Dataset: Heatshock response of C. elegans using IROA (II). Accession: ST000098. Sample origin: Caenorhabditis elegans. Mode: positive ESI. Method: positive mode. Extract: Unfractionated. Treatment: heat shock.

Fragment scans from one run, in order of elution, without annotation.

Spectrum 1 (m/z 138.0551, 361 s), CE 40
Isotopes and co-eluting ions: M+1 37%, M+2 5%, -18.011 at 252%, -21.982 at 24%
92.0495[4] 120.0444[100] 121.0477[41]
122.0511[3]

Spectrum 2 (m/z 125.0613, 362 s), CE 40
69.0521[7] 70.0555[8] 79.0179[5]
81.0145[4] 84.9598[15] 96.0630[17]
97.0663[100] 98.0697[90] 123.0547[4]
123.0804[4] 123.1031[4] 125.0613[37]

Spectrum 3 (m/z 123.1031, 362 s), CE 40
56.9651[22] 61.0076[6] 66.0421[3]
70.0127[41] 79.0179[100] 88.0232[39]
92.0495[5] 93.0529[29] 94.0562[11]
95.0596[3] 96.0630[6] 100.0415[3]
121.0478[43] 123.1031[6]

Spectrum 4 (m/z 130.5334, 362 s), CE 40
77.9988[17] 86.0064[5] 86.0965[7]
87.0040[100] 88.0042[17] 96.0093[6]
97.0096[6] 113.9637[22]

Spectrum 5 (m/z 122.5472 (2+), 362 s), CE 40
56.9651[25] 58.5048[11] 61.0075[7]
66.0420[5] 67.5099[13] 70.0126[41]
76.5151[4] 79.0179[100] 79.5198[5]
88.0231[40] 90.5259[4] 92.0494[8]
93.0528[53] 94.0562[10] 100.0414[4]
124.0578[4]

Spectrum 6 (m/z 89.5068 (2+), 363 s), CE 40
56.9651[36] 58.5048[15] 67.5101[21]
70.0652[100] 71.0686[4] 72.0444[3]
72.0809[48] 73.0470[3] 73.0842[10]
76.5151[6] 87.0039[7] 91.0540[9]
113.9636[3]

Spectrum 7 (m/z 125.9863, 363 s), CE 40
69.0521[3] 70.0554[8] 84.9597[8]
96.0630[5] 97.0663[34] 98.0696[100]

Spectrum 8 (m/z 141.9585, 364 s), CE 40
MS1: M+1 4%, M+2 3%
56.9651[5] 61.0075[4] 70.0126[37]
79.0178[100] 88.0231[35] 100.0413[6]
120.0236[4] 122.0511[4] 125.0612[7]

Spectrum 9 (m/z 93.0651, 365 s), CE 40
62.0240[9] 71.0291[100] 75.0909[4]
76.0942[18] 80.0344[22] 91.0539[4]
93.0650[5]

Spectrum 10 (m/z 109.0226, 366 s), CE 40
77.9988[18] 86.0064[7] 87.0040[100]
96.0093[10]

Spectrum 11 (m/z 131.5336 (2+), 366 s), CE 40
77.9987[16] 86.0964[9] 86.5056[4]
87.0040[100] 87.5056[6] 88.0042[19]
89.0019[8] 89.5068[5] 96.0093[7]
97.0096[8] 98.0074[4] 98.5121[21]
99.5122[11] 100.5099[5] 108.0275[3]
113.9637[22]

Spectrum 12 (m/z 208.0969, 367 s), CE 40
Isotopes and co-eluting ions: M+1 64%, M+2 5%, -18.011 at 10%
84.9597[100] 102.9703[10] 120.0808[40]
121.0841[14] 125.9862[9] 143.9968[4]
166.0862[4]

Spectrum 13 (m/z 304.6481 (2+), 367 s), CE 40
61.0836[15] 90.0816[10] 98.0697[9]
101.0418[4] 102.0453[8] 120.0446[5]
125.0612[5] 126.0646[34] 127.0679[100]
128.0883[15] 129.0917[38] 146.1182[4]

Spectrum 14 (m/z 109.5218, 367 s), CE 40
77.9988[18] 86.0064[6] 87.0041[100]
88.0041[5] 96.0094[10]

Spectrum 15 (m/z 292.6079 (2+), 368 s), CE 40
57.0702[10] 85.0648[10] 92.0495[9]
93.0528[3] 97.0285[11] 120.0444[100]
121.0478[36] 121.0648[38] 122.0511[6]
122.0599[4] 122.0682[15] 127.0390[3]
138.0915[4]

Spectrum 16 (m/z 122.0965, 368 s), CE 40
56.9651[21] 61.0075[6] 70.0127[40]
79.0179[100] 88.0231[39] 100.0413[4]
120.0445[4] 122.0965[6]

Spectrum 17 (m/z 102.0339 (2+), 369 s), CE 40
56.9651[46] 58.5049[21] 59.0606[9]
60.0447[11] 67.5100[21] 70.0127[15]
76.5152[5] 79.0179[38] 88.0232[13]
100.0757[100]

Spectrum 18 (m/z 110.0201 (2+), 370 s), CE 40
77.9988[19] 86.0064[5] 86.5055[3]
87.0041[100] 87.5056[5] 88.0041[6]
96.0093[10] 98.5121[4] 113.9637[35]
131.9742[11]

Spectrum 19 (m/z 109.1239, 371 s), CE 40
77.9987[17] 86.0064[6] 87.0041[100]
96.0093[11] 109.1238[4]

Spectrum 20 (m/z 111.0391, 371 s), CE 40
77.9988[15] 87.0041[100] 88.0041[5]
96.0093[11]

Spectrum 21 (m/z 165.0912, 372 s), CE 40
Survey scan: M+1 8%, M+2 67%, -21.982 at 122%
84.9597[100] 102.9703[6] 120.0808[21]
121.0841[6]

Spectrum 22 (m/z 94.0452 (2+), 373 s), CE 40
50.5161[3] 55.0546[5] 59.5213[12]
62.0240[7] 67.0544[74] 71.0292[100]
71.5297[13] 72.0279[13] 75.0909[3]
76.0942[14] 80.0344[17] 80.5350[3]
81.0330[4] 82.5370[5] 91.0543[5]
92.0526[6]

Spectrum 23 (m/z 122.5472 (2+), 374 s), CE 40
56.9651[23] 58.5048[14] 61.0075[6]
67.5099[14] 70.0126[43] 76.5151[4]
79.0178[100] 79.5198[5] 88.0231[40]
90.5258[4] 100.0413[4]

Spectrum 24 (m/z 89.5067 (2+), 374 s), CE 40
56.9650[23] 58.5049[7] 67.5099[15]
70.0652[100] 72.0808[46] 73.0840[3]
76.5152[4] 79.0179[4] 87.0042[4]
91.0536[15] 91.0590[3] 113.9639[4]

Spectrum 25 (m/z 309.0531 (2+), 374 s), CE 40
72.9371[12] 90.9476[6] 109.0649[6]
112.9667[3] 113.9637[100] 120.0443[8]
131.9742[23] 141.0789[3] 174.0211[4]
183.0102[6] 186.9900[5] 201.0210[3]
226.9997[4] 245.0106[15]

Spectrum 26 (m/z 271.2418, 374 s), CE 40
56.9651[4] 74.0866[7] 84.9597[4]
90.1098[21] 91.1132[100] 95.0855[4]
97.0648[4] 151.1342[3] 152.1377[12]

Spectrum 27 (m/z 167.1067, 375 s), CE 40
84.9597[100] 102.9702[4] 107.0856[4]
109.0648[4] 120.0808[14] 121.0841[6]
149.0961[3]

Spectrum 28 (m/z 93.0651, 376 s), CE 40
62.0240[8] 71.0292[100] 75.0909[5]
76.0942[19] 80.0344[20] 91.0541[4]
93.0650[5]

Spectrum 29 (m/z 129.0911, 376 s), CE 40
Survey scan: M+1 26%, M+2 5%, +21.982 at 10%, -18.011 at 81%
69.0700[5] 77.9988[18] 82.0652[3]
83.0856[4] 86.0064[5] 87.0041[100]
96.0093[7] 113.9637[21]

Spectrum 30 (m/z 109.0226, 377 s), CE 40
77.9988[17] 86.0064[7] 87.0041[100]
96.0093[9]

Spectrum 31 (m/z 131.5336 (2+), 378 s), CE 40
77.9987[16] 86.0064[3] 86.0964[8]
86.5056[5] 87.0040[100] 87.5056[6]
88.0041[19] 89.0019[8] 89.5068[4]
96.0093[7] 97.0096[8] 98.0074[3]
98.5120[21] 99.5122[10] 100.5100[5]
113.9637[23]

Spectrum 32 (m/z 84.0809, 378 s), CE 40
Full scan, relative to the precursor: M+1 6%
56.0499[5] 84.0809[100]

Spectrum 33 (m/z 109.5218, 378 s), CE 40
77.9988[18] 86.0064[7] 87.0041[100]
88.0042[5] 96.0094[10]

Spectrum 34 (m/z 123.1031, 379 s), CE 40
56.9651[24] 61.0076[5] 70.0127[44]
79.0179[100] 88.0232[40] 100.0414[5]
123.1031[5]

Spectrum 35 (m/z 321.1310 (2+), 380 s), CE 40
72.0809[3] 81.0700[8] 86.0965[4]
92.0495[9] 93.0528[3] 97.0286[4]
99.0805[28] 100.0839[9] 120.0445[74]
121.0478[29] 121.0648[19] 122.0510[5]
122.0601[3] 122.0683[8] 126.0647[6]
127.0680[11] 128.0886[3] 128.1078[2]
129.0918[3] 138.0916[3] 321.1309[100]
323.1432[3] 323.2164[4]

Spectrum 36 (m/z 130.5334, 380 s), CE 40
77.9988[18] 86.0064[5] 86.0965[6]
87.0041[100] 88.0042[18] 96.0093[8]
97.0096[7] 113.9637[22]

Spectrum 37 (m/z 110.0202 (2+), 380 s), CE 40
77.9988[16] 86.0064[5] 86.5055[4]
87.0041[100] 87.5058[5] 88.0041[4]
96.0094[11] 98.5121[5] 113.9638[35]
131.9744[10]

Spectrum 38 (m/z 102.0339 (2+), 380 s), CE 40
56.9651[49] 58.0291[4] 58.5049[22]
59.0606[11] 60.0447[13] 67.5100[22]
70.0127[16] 76.5152[7] 79.0179[36]
88.0232[15] 100.0757[100]

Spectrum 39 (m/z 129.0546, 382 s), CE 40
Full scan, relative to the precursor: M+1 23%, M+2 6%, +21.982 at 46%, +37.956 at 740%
77.9987[18] 82.0651[3] 86.0064[6]
87.0040[100] 96.0093[6] 113.9637[20]

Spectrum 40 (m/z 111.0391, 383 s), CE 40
77.9988[21] 87.0041[100] 88.0040[5]
96.0094[10]
